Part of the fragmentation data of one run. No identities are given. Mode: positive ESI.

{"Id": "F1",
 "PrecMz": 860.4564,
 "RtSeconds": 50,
 "peakList": [[119.0859,8],[133.1010,4],[415.2116,24],[429.2260,100],[446.2546,56],[474.2644,4],[860.4553,21]]}

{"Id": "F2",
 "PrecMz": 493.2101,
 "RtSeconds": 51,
 "peakList": [[175.0155,6],[275.0680,4],[331.1302,31],[377.0939,13],[387.1948,17],[395.1034,33],[433.1552,20],[451.1652,100],[493.2124,75]]}

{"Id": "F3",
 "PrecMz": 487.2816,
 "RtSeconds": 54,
 "peakList": [[59.0628,25],[88.1133,12],[89.1158,5],[103.0884,2],[119.0879,3],[133.0626,2],[294.9453,2],[391.1518,2],[404.9956,3],[427.1472,3],[485.6926,3],[487.2831,100]]}

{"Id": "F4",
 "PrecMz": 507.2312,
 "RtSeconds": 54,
 "peakList": [[331.1286,8],[339.0441,6],[387.1896,8],[395.1033,20],[433.1588,20],[451.1624,100],[507.2282,6]]}

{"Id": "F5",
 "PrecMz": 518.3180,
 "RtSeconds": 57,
 "peakList": [[119.0862,48],[135.0826,12],[281.1399,8],[297.1313,5],[328.2564,8],[329.2610,10],[355.2859,9],[356.2892,13],[357.2912,21],[415.2127,100],[501.2134,17],[501.2860,66],[501.3451,5],[518.3150,45]]}

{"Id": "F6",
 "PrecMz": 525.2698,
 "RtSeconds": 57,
 "peakList": [[331.1312,6],[332.1343,10],[378.0971,4],[388.1977,9],[395.1045,10],[396.1057,16],[434.1574,7],[451.1641,26],[452.1681,100],[508.2311,8]]}

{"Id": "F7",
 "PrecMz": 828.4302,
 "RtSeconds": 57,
 "peakList": [[119.0852,23],[263.1293,25],[397.2022,100],[399.1860,5],[414.2262,96],[415.2076,57],[432.2232,6],[432.2451,15],[444.2474,7],[458.2465,4],[530.1905,5],[675.5308,5],[704.0771,7],[828.4186,8]]}

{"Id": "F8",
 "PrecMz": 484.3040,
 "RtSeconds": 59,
 "peakList": [[88.0745,2],[88.1130,50],[100.1109,2],[283.1878,2],[327.1951,4],[484.3068,100]]}

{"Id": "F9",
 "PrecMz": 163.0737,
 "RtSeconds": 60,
 "peakList": [[51.0307,13],[77.0400,32],[77.0467,16],[79.0518,5],[91.0595,5],[105.0343,100],[145.0643,12],[163.0699,9]]}

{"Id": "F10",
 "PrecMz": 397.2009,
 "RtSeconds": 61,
 "peakList": [[117.0685,7],[119.0854,100],[133.0632,7],[135.0826,11],[216.9459,7],[250.8918,10],[256.9685,13],[263.1265,49],[274.9757,8],[274.9920,8],[337.1989,34],[337.2168,9],[338.9561,15],[355.2097,12]]}

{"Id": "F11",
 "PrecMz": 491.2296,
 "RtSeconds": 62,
 "peakList": [[59.0639,19],[119.0898,5],[329.2629,2],[435.1741,6],[474.2518,8],[491.2326,100]]}

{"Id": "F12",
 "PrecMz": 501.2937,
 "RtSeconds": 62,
 "peakList": [[59.0629,22],[103.0875,2],[119.0890,6],[248.9095,1],[290.9158,4],[343.2230,6],[419.1891,12],[441.1802,2],[501.2895,100]]}

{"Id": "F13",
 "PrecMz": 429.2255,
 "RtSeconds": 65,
 "peakList": [[59.0620,12],[111.0445,4],[119.0851,45],[128.9538,5],[133.0991,7],[135.0754,7],[204.9383,6],[278.9010,8],[309.0559,15],[310.1656,7],[313.1268,5],[340.9887,8],[412.2555,13],[429.2307,100]]}

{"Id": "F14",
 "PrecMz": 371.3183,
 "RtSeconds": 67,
 "peakList": [[59.0640,100],[111.0466,10],[133.0696,32],[145.0992,23],[157.0958,18],[157.1032,8],[157.1154,12],[185.1323,40],[262.0966,5],[266.9526,20],[268.2837,5],[275.2776,16],[289.1550,21],[315.1476,6]]}

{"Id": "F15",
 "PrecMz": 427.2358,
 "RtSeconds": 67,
 "peakList": [[59.0622,40],[189.1194,4],[262.9862,9],[344.9796,4],[344.9914,5],[400.9054,6],[427.2368,100]]}

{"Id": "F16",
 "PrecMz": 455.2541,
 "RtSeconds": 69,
 "peakList": [[59.0629,100],[119.0853,5],[414.2723,4],[455.2539,89]]}

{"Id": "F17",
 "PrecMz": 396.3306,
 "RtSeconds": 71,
 "peakList": [[89.0604,10],[133.0805,7],[133.0871,18],[177.1094,4],[239.1489,37],[379.3027,100],[396.3294,43]]}

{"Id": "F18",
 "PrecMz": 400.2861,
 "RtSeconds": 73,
 "peakList": [[57.0722,8],[101.0961,9],[121.0651,6],[133.0652,12],[143.0104,5],[165.0898,8],[199.0719,60],[200.0756,31],[233.1149,6],[249.1107,9],[271.1529,33],[299.1597,45],[300.1648,100],[383.2776,33]]}

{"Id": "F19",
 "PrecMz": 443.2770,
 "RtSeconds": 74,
 "peakList": [[88.1155,14],[135.0778,8],[145.1181,23],[257.0009,54],[274.9151,11],[276.1274,8],[296.9528,51],[339.0045,34],[357.0131,26],[361.1719,9],[382.9993,44],[398.2001,12],[399.2503,18],[443.2782,100]]}

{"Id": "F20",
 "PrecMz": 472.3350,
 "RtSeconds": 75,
 "peakList": [[74.0973,6],[119.0849,40],[263.1280,10],[399.2513,14],[455.2414,100],[472.3407,22]]}

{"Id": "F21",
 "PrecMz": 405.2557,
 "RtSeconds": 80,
 "peakList": [[175.0204,2],[238.9196,7],[256.9936,3],[284.9552,2],[298.9470,3],[343.2350,3],[345.1556,2],[345.1989,3],[349.1012,7],[370.2314,3],[370.2538,6],[388.1970,4],[388.2173,10],[405.2612,100]]}

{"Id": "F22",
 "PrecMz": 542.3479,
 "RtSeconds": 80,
 "peakList": [[88.1136,18],[89.0611,25],[133.0619,5],[133.0846,37],[177.1115,13],[221.1409,7],[231.1017,4],[265.1644,4],[327.1962,7],[371.2285,100],[501.1810,68],[525.3959,40],[542.3467,63]]}

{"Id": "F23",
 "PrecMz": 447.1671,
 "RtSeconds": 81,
 "peakList": [[161.0354,30],[179.0453,7],[241.0684,23],[267.1604,7],[267.1857,7],[335.0456,40],[364.9702,6],[364.9864,6],[391.1079,100],[412.3305,4],[447.1685,79]]}

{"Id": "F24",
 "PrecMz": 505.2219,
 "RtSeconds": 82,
 "peakList": [[59.0639,18],[296.9510,9],[400.9269,11],[432.1418,11],[444.9607,6],[456.2409,23],[460.9687,3],[505.2218,100]]}

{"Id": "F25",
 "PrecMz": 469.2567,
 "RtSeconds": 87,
 "peakList": [[119.0851,60],[133.0640,7],[263.1273,6],[283.1669,5],[349.1687,87],[367.1737,68],[380.9623,8],[397.1985,4],[409.1861,35],[409.2288,40],[427.1813,8],[428.1795,8],[469.2545,100]]}

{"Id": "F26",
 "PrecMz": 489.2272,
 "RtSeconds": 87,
 "peakList": [[57.0715,8],[59.0656,45],[105.0680,30],[119.0451,8],[120.0822,3],[223.0447,9],[327.2511,76],[328.2544,66],[341.1282,8],[416.2131,18],[429.1438,12],[472.2754,14],[489.2232,100]]}

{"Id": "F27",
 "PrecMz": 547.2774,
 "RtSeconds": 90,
 "peakList": [[59.0630,20],[119.0851,7],[177.1094,5],[291.2316,3],[383.1417,25],[401.1378,3],[404.2291,9],[425.1469,14],[445.1501,4],[465.1495,6],[529.3728,5],[530.3610,5],[530.3937,10],[547.2773,100]]}

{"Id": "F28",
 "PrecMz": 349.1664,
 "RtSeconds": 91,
 "peakList": [[113.0568,29],[120.9677,15],[267.1536,100],[267.1605,67],[267.1688,44],[285.1709,46],[313.1618,24],[314.2842,72]]}

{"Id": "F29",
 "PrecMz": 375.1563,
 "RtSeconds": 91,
 "peakList": [[119.0875,13],[141.0718,4],[142.0800,54],[157.1010,88],[173.0561,67],[216.9470,4],[225.0879,41],[256.9648,31],[274.9736,7],[314.9263,9],[375.1619,100]]}

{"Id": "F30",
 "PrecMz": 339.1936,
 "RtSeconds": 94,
 "peakList": [[98.9758,7],[105.0717,5],[133.0651,44],[158.9938,11],[189.1263,100],[219.0201,7],[256.9654,13],[339.1913,5]]}

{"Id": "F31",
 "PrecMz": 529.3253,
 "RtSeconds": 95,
 "peakList": [[59.0625,100],[59.0728,22],[469.1555,84]]}

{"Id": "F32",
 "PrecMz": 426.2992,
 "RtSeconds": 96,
 "peakList": [[85.0292,12],[88.1145,100],[89.0581,42],[101.0563,7],[133.0974,19],[177.1102,4],[318.2006,43],[326.7116,9],[327.2838,18],[426.3045,60]]}

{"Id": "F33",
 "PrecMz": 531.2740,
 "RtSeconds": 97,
 "peakList": [[119.0881,62],[119.0999,21],[256.9663,31],[263.1306,4],[320.9520,5],[360.9652,11],[429.9363,11],[531.2733,100]]}

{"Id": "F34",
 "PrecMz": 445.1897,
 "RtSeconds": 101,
 "peakList": [[215.1473,4],[223.0501,11],[239.0199,3],[257.0342,8],[271.1996,4],[279.1191,7],[280.9158,7],[296.9979,7],[315.0113,5],[333.0739,6],[335.1780,7],[389.1264,27],[389.1602,3],[445.1894,100]]}

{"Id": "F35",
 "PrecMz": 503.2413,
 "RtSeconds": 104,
 "peakList": [[59.0620,2],[105.0731,17],[119.0841,28],[338.9669,22],[406.3511,22],[420.9888,6],[421.2263,17],[503.2465,100]]}

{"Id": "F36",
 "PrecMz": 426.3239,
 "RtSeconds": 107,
 "peakList": [[89.0617,20],[133.0850,40],[177.1152,12],[221.1372,11],[239.1543,21],[240.1532,63],[241.1521,64],[253.2613,16],[318.1972,45],[327.2878,100],[391.2607,42],[409.2807,19],[409.3390,53],[426.3196,23]]}

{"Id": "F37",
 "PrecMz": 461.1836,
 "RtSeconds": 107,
 "peakList": [[271.2057,8],[281.1744,40],[299.1873,13],[359.2162,24],[398.9510,20],[401.1415,10],[433.1463,100],[442.8581,10],[461.1790,64]]}

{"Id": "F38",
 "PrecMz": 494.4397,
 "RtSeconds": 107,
 "peakList": [[88.1131,5],[165.0311,7],[183.0418,13],[229.0032,47],[379.1036,19],[435.1664,100],[477.2160,68],[494.4425,10]]}

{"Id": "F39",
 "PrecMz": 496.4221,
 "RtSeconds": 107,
 "peakList": [[88.1151,3],[89.0605,19],[133.0798,3],[283.1557,5],[283.1754,29],[376.2139,5],[436.1623,6],[437.1754,3],[440.1732,13],[479.3890,24],[496.4214,100]]}

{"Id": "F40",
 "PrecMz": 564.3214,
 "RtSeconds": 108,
 "peakList": [[88.1134,66],[119.0887,5],[133.0646,5],[228.9993,6],[279.1225,3],[413.1945,14],[435.1698,14],[477.2151,16],[529.8915,3],[547.2583,13],[564.3160,100]]}

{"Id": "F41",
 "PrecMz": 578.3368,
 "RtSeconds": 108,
 "peakList": [[88.1142,33],[102.1294,22],[113.0946,4],[228.9964,3],[417.1677,4],[435.1719,4],[455.9294,2],[491.2237,2],[491.2393,3],[561.2888,9],[578.3375,100]]}

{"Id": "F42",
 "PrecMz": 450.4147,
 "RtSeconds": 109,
 "peakList": [[59.0658,10],[88.1135,99],[147.0780,4],[244.9959,6],[433.1527,78],[450.4141,100]]}

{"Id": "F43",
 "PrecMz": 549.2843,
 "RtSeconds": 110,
 "peakList": [[59.0621,10],[377.2697,2],[435.1700,1],[437.1934,21],[532.1860,1],[547.5319,1],[549.2838,100]]}

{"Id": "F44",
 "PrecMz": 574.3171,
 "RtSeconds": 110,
 "peakList": [[119.0863,47],[271.1301,6],[289.1506,7],[415.2067,7],[421.2109,26],[423.2153,19],[458.1363,5],[492.3253,5],[539.2861,16],[557.2884,100],[574.3121,47]]}

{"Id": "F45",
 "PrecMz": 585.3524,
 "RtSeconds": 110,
 "peakList": [[59.0636,20],[113.0955,8],[171.1491,16],[198.1937,2],[401.0961,1],[412.9565,2],[420.9581,1],[435.1194,3],[437.1785,3],[473.2653,1],[529.0919,8],[529.1315,3],[553.2536,15],[585.3516,100]]}

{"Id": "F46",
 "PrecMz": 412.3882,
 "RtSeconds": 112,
 "peakList": [[59.0636,40],[88.1142,9],[325.2850,18],[352.2146,2],[359.2968,10],[374.2990,8],[395.2606,4],[412.3909,100]]}

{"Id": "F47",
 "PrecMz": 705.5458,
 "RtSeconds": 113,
 "peakList": [[133.0879,2],[134.0881,2],[135.0895,2],[203.0082,3],[262.0820,6],[437.1950,2],[504.3169,3],[505.3177,6],[506.3154,13],[542.1740,6],[645.2775,38],[646.3012,4],[688.5068,2],[705.5393,100]]}

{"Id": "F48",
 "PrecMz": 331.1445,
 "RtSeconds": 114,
 "peakList": [[149.0214,6],[150.0305,5],[205.1027,13],[219.1156,5],[220.1238,100],[220.1468,4],[223.1484,5],[235.1483,87],[237.1612,9],[281.1128,8],[299.1255,8],[313.1375,5],[314.1421,10],[331.1437,35]]}

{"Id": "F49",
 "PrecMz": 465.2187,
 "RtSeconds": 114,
 "peakList": [[119.0863,10],[197.0727,12],[213.0575,7],[220.1246,30],[223.1454,9],[225.0659,7],[235.1477,100],[237.1649,36],[259.0118,13],[281.1098,8],[299.1198,10],[313.1368,8],[331.1441,47],[465.2179,16]]}

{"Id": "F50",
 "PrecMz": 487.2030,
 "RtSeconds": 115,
 "peakList": [[219.0522,31],[353.1266,20],[485.6592,2],[487.2007,100]]}

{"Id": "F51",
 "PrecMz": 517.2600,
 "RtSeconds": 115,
 "peakList": [[57.0720,7],[119.0899,5],[127.1111,9],[161.0175,5],[184.0721,8],[184.0938,5],[327.2509,35],[327.2842,6],[328.2579,61],[355.2828,43],[356.2908,100],[397.1728,10],[458.2948,32],[500.2739,4]]}

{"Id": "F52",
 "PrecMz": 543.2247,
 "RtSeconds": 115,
 "peakList": [[280.9970,11],[487.1606,100],[543.2249,36]]}

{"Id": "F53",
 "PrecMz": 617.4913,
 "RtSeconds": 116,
 "peakList": [[133.0840,5],[134.0886,2],[135.0923,2],[373.2251,5],[415.2005,2],[416.2515,6],[417.2575,13],[418.2584,8],[473.2714,7],[532.3408,6],[533.3410,3],[557.2983,2],[600.3236,3],[617.4910,100]]}

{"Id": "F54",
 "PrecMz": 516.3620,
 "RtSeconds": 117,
 "peakList": [[127.1112,7],[327.2526,56],[355.2831,100],[457.2883,22],[499.2812,7],[516.3636,52]]}

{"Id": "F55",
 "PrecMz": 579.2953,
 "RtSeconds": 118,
 "peakList": [[59.0620,14],[88.1126,9],[89.1162,3],[183.0390,2],[435.1645,4],[435.1859,2],[450.1623,2],[465.1778,7],[496.7589,2],[496.9775,2],[521.2396,2],[523.2249,2],[575.4019,4],[579.2949,100]]}

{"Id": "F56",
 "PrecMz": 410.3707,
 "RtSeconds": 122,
 "peakList": [[59.0623,51],[89.0618,3],[149.0177,3],[150.0261,6],[151.0324,4],[374.2986,9],[375.2467,9],[375.2696,16],[393.2869,9],[393.3212,6],[393.3486,4],[410.3744,100]]}

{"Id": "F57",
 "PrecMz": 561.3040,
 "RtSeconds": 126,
 "peakList": [[59.0625,10],[243.0211,4],[417.1602,4],[440.9636,5],[451.1587,6],[454.9423,7],[456.9388,3],[456.9720,3],[475.0227,3],[501.0734,12],[501.1101,7],[544.3169,6],[544.3284,3],[561.3061,100]]}

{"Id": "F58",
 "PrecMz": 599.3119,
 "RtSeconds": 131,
 "peakList": [[69.0459,22],[119.0839,24],[133.0645,10],[263.1279,5],[397.2032,16],[451.1621,7],[477.1552,4],[495.1335,5],[531.2728,87],[537.0957,4],[555.0963,4],[582.2551,8],[599.3098,100]]}

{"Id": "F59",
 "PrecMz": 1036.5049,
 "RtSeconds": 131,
 "peakList": [[397.1987,7],[531.2723,100],[548.2974,44],[1036.5111,28]]}

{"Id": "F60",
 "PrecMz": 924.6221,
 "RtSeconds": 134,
 "peakList": [[195.1222,26],[377.3253,54],[394.3523,100],[924.6188,15]]}

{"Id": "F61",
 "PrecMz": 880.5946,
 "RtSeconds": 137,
 "peakList": [[119.0852,5],[151.0968,5],[333.2982,6],[350.3260,12],[397.2034,7],[531.2736,100],[548.3024,46],[880.5939,24]]}

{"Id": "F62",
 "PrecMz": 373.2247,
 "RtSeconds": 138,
 "peakList": [[271.9299,8],[289.9429,16],[295.1960,100],[313.2037,25],[313.2253,5],[315.1553,12],[332.1979,5],[355.2017,10],[356.1098,17]]}

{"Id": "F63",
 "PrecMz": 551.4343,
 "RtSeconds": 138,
 "peakList": [[119.0850,28],[120.0894,16],[133.0659,9],[135.0786,5],[237.1638,14],[238.1687,13],[295.1945,55],[310.1415,7],[313.2069,20],[331.2121,4],[414.2021,14],[491.1285,6],[534.2899,100],[551.4321,53]]}

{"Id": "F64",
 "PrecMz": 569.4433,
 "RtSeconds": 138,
 "peakList": [[112.9993,5],[213.0514,7],[219.1776,23],[259.0122,9],[301.2097,14],[313.2115,9],[356.2931,6],[458.1498,17],[465.1848,39],[468.1549,100],[504.1813,14],[509.2008,25],[528.2422,7],[534.2282,38]]}

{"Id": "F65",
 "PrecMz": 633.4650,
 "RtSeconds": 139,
 "peakList": [[355.2822,13],[377.1942,14],[395.2088,5],[453.1837,5],[573.4151,100],[591.4292,25]]}

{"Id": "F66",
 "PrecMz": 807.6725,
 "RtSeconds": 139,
 "peakList": [[295.1942,78],[313.1991,16],[491.1203,13],[551.4343,100],[551.4804,12],[553.2640,12],[569.4380,21],[649.4011,8],[651.3762,8],[687.3476,27],[745.3968,23],[747.3218,25],[747.3705,48],[807.6683,35]]}

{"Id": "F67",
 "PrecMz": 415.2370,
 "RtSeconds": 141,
 "peakList": [[119.0864,12],[295.1943,100],[296.1992,4],[313.2040,37],[331.2138,6],[355.2146,27],[373.2217,9]]}

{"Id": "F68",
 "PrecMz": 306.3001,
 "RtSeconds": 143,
 "peakList": [[88.1142,4],[89.0612,36],[107.0710,100],[271.1639,6],[289.2712,79],[306.3033,8]]}

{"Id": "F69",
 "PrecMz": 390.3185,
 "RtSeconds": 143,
 "peakList": [[127.1116,7],[155.1415,10],[201.1469,25],[229.1447,8],[229.1781,43],[319.2956,6],[336.3292,13],[355.0796,6],[355.2487,7],[355.2834,100],[373.3011,14]]}

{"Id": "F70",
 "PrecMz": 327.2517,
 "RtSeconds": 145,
 "peakList": [[57.0747,10],[77.0421,4],[127.1115,13],[137.0226,3],[146.9210,4],[152.0631,6],[153.0646,2],[215.0256,11],[220.8892,3],[251.0589,19],[266.9833,24],[309.2036,8],[327.2547,100]]}

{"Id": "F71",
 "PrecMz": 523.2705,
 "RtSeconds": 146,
 "peakList": [[59.0624,36],[330.9714,2],[337.2389,17],[403.2185,8],[420.8709,3],[463.1432,6],[523.2713,100]]}

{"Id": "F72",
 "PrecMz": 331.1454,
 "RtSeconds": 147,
 "peakList": [[91.0558,14],[92.0589,9],[149.0220,27],[150.0262,16],[205.1003,18],[206.0874,11],[220.1244,78],[225.0675,9],[235.1481,75],[237.1652,7],[271.9397,17],[281.1076,20],[314.1519,20],[331.1472,100]]}

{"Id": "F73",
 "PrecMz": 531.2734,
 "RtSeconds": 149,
 "peakList": [[119.0861,45],[133.0641,9],[135.0790,3],[235.1481,5],[243.1040,3],[263.1248,5],[279.1261,4],[307.1179,6],[370.2653,3],[397.2019,9],[411.1778,15],[471.2550,3],[486.9662,2],[531.2713,100]]}

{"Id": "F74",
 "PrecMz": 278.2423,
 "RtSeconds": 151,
 "peakList": [[98.9751,40],[158.0121,100],[176.0207,12],[218.0318,16],[218.0740,6],[261.2371,5],[278.2454,57]]}

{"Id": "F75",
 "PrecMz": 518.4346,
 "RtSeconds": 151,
 "peakList": [[156.1470,7],[227.1307,13],[245.1381,10],[327.2505,23],[328.2583,31],[329.2587,33],[355.2868,23],[356.2862,67],[357.2272,11],[357.2902,81],[399.2747,14],[438.3714,8],[483.3716,24],[518.4315,100]]}

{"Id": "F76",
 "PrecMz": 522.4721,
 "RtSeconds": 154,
 "peakList": [[88.1139,76],[328.2581,5],[350.2314,6],[355.2844,7],[356.2879,9],[377.2662,6],[378.2744,11],[379.0950,7],[435.1509,7],[449.1371,6],[481.3105,8],[505.2339,12],[505.2553,9],[522.4706,100]]}

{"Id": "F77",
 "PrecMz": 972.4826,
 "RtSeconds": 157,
 "peakList": [[581.2425,13],[637.3042,100],[654.3308,28],[972.4825,20]]}

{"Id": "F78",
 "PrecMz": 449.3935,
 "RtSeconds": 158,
 "peakList": [[59.0638,23],[272.1130,4],[393.0758,4],[449.3900,100]]}

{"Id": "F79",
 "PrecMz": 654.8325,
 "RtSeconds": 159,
 "peakList": [[337.0245,9],[393.0863,9],[469.1182,5],[525.1805,26],[581.2425,81],[582.2487,7],[637.3039,100],[638.3121,21]]}

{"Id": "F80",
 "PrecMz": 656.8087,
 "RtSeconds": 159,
 "peakList": [[525.1819,4],[526.1832,4],[527.1867,9],[581.2442,14],[582.2442,11],[583.2496,41],[637.3049,43],[639.3120,100],[654.3326,6],[656.8076,9]]}

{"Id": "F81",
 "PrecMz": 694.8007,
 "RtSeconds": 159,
 "peakList": [[525.1745,9],[525.2034,4],[579.5344,100],[581.2318,13],[581.2513,19],[637.3055,76],[654.3264,4],[656.2793,29],[658.2640,7],[659.3005,5],[665.2838,5],[686.2885,41],[694.8043,58]]}

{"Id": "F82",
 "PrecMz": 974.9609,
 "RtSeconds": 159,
 "peakList": [[581.2411,12],[637.3044,100],[638.3070,13],[639.3088,10],[640.3157,5],[654.3294,16],[659.2863,73],[966.4473,5],[974.9561,64]]}

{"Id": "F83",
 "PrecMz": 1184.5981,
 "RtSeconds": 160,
 "peakList": [[397.2012,5],[531.2753,100],[548.2989,13],[637.3069,5],[1184.5997,43]]}

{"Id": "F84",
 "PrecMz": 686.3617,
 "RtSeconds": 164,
 "peakList": [[369.1815,6],[557.2026,5],[613.2662,16],[669.3293,100],[686.3576,15]]}

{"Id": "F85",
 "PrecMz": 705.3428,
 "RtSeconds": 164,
 "peakList": [[69.0463,21],[69.0603,3],[173.0782,1],[219.1765,3],[585.1487,2],[585.1760,2],[613.2881,1],[645.1927,2],[645.3210,9],[663.3183,3],[663.3536,1],[664.3071,2],[703.1001,5],[705.3394,100]]}

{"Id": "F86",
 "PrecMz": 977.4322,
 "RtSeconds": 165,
 "peakList": [[638.3066,6],[659.2920,100],[767.4002,7],[915.3146,10],[917.4080,5],[977.4468,80]]}

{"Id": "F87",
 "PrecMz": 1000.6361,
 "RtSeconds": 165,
 "peakList": [[151.0967,35],[347.3176,40],[364.3414,100],[637.3087,5]]}

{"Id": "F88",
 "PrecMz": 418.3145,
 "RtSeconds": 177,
 "peakList": [[201.1509,7],[229.1412,9],[229.1781,32],[243.1575,6],[256.9593,5],[257.1395,6],[257.1736,14],[257.2138,5],[269.9269,5],[383.2410,5],[383.3175,100],[401.3082,4]]}

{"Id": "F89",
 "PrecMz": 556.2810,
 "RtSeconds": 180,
 "peakList": [[159.0797,12],[223.0632,19],[224.0644,10],[225.0616,19],[281.0517,12],[283.0476,14],[355.0691,26],[356.0686,16],[357.0692,65],[371.1014,32],[372.1044,26],[373.1007,100],[539.1502,12],[539.2563,69]]}

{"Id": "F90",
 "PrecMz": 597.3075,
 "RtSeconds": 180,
 "peakList": [[59.0635,61],[269.1351,4],[403.2007,6],[455.1308,24],[455.1483,30],[474.9067,16],[537.2849,19],[597.3087,100]]}

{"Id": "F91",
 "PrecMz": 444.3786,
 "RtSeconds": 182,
 "peakList": [[59.0625,67],[233.1822,4],[427.3156,5],[444.3807,100]]}

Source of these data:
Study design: Human vitreous was collected during surgery from patients with different eye diseases and profiled for amino acids and lipids. The design compares diagnosis groups: epiretinal membrane, proliferative diabetic retinopathy and retinal detachment. No treatments were applied.
Run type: pooled QC
Method: positive mode
Data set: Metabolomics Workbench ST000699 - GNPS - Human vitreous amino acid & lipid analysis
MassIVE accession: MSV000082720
